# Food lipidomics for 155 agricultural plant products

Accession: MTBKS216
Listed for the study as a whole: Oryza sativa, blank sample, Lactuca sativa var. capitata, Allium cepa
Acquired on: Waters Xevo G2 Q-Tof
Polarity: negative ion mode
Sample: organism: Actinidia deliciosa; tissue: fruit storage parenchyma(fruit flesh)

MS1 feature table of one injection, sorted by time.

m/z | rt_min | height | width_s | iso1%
257.983 | 2.08 | 1.8e2 | 5 | -
489.873 | 2.09 | 2.8e2 | 2 | -
703.881 | 2.10 | 9.7e1 | 3 | -
331.941 | 2.10 | 2.0e2 | 2 | -
173.008 | 2.11 | 5.0e2 | 2 | -
322.716 | 2.11 | 4.3e2 | 4 | -
488.869 | 2.11 | 2.4e2 | 5 | -
142.888 | 2.12 | 1.4e2 | 4 | -
184.948 | 2.13 | 3.5e2 | 3 | -
320.710 | 2.13 | 3.5e2 | 3 | -
285.946 | 2.13 | 1.9e2 | 3 | -
101.932 | 2.13 | 1.8e2 | 5 | -
142.882 | 2.14 | 2.0e2 | 7 | -
173.005 | 2.17 | 4.6e2 | 6 | -
324.719 | 2.17 | 2.5e2 | 3 | -
99.926 | 2.17 | 2.1e2 | 7 | -
121.042 | 2.17 | 1.7e2 | 5 | -
757.399 | 2.17 | 1.6e2 | 4 | -
148.047 | 2.17 | 1.1e2 | 7 | -
173.009 | 2.19 | 5.2e2 | 7 | -
854.363 | 2.19 | 2.3e2 | 4 | -
119.024 | 2.19 | 1.1e2 | 7 | -
389.945 | 2.20 | 4.3e2 | 5 | -
662.331 | 2.20 | 2.7e2 | 6 | -
299.207 | 2.20 | 1.4e2 | 6 | -
756.386 | 2.23 | 2.8e2 | 3 | -
200.858 | 2.23 | 1.2e2 | 8 | -
273.943 | 2.24 | 2.7e2 | 3 | -
489.873 | 2.24 | 2.1e2 | 2 | -
600.352 | 2.24 | 1.8e2 | 6 | -
227.939 | 2.24 | 1.5e2 | 3 | -
448.956 | 2.25 | 2.8e2 | 5 | -
184.958 | 2.25 | 2.5e2 | 3 | -
144.924 | 2.26 | 2.9e2 | 3 | -
116.925 | 2.26 | 1.3e2 | 2 | -
405.031 | 2.26 | 3.0e2 | 2 | -
155.947 | 2.26 | 2.7e2 | 3 | -
341.898 | 2.26 | 2.4e2 | 2 | -
550.357 | 2.27 | 2.4e2 | 2 | -
407.002 | 2.27 | 2.1e2 | 2 | -
121.043 | 2.28 | 1.6e2 | 2 | -
356.896 | 2.28 | 1.5e2 | 2 | -
331.946 | 2.28 | 2.5e2 | 3 | -
101.932 | 2.28 | 2.4e2 | 2 | -
134.895 | 2.28 | 1.0e2 | 2 | -
144.881 | 2.29 | 4.4e2 | 2 | -
112.011 | 2.29 | 3.0e2 | 3 | -
322.715 | 2.30 | 5.0e2 | 4 | -
109.040 | 2.30 | 3.3e2 | 2 | -
285.938 | 2.30 | 1.3e2 | 3 | -
510.864 | 2.30 | 1.2e2 | 2 | -
303.991 | 2.30 | 1.1e2 | 2 | -
320.718 | 2.31 | 3.6e2 | 3 | -
460.948 | 2.31 | 1.7e2 | 2 | -
139.957 | 2.32 | 5.2e2 | 2 | -
173.007 | 2.32 | 5.0e2 | 6 | -
129.016 | 2.32 | 2.9e2 | 3 | -
199.938 | 2.32 | 2.5e2 | 5 | -
136.051 | 2.32 | 1.2e2 | 2 | -
457.940 | 2.32 | 3.5e2 | 2 | -
279.908 | 2.32 | 3.4e2 | 6 | -
121.040 | 2.32 | 2.4e2 | 2 | -
353.898 | 2.32 | 1.4e2 | 3 | -
184.947 | 2.32 | 1.3e2 | 2 | -
524.848 | 2.32 | 1.1e2 | 3 | -
458.942 | 2.32 | 2.0e2 | 4 | -
299.204 | 2.33 | 1.8e2 | 2 | -
167.950 | 2.34 | 2.1e2 | 3 | -
155.947 | 2.34 | 2.7e2 | 3 | -
148.051 | 2.35 | 2.0e2 | 2 | -
199.940 | 2.36 | 3.5e2 | 2 | -
193.023 | 2.36 | 2.5e2 | 3 | -
144.929 | 2.36 | 1.8e2 | 4 | -
318.713 | 2.36 | 1.7e2 | 3 | -
115.005 | 2.36 | 4.2e2 | 2 | -
155.953 | 2.36 | 4.0e2 | 3 | -
109.041 | 2.37 | 5.2e2 | 5 | -
322.710 | 2.37 | 4.3e2 | 4 | -
457.946 | 2.37 | 3.1e2 | 2 | -
435.956 | 2.38 | 4.0e2 | 3 | -
173.007 | 2.38 | 3.9e2 | 2 | -
405.028 | 2.39 | 3.7e2 | 4 | -
448.969 | 2.39 | 2.7e2 | 3 | -
257.949 | 2.39 | 3.6e2 | 2 | -
278.222 | 2.39 | 2.3e2 | 2 | -
489.875 | 2.39 | 1.9e2 | 4 | -
356.899 | 2.39 | 1.0e2 | 2 | -
121.039 | 2.39 | 2.3e2 | 1 | -
458.948 | 2.39 | 1.2e2 | 3 | -
320.717 | 2.40 | 4.8e2 | 3 | -
324.714 | 2.40 | 2.7e2 | 2 | -
144.922 | 2.40 | 1.5e2 | 6 | -
137.007 | 2.40 | 1.1e2 | 3 | -
277.222 | 2.41 | 4.7e2 | 1 | -
144.880 | 2.41 | 4.3e2 | 2 | -
322.716 | 2.41 | 4.7e2 | 4 | -
199.943 | 2.41 | 2.6e2 | 4 | -
101.935 | 2.41 | 1.9e2 | 2 | -
407.006 | 2.42 | 4.5e2 | 2 | -
435.961 | 2.42 | 3.4e2 | 4 | -
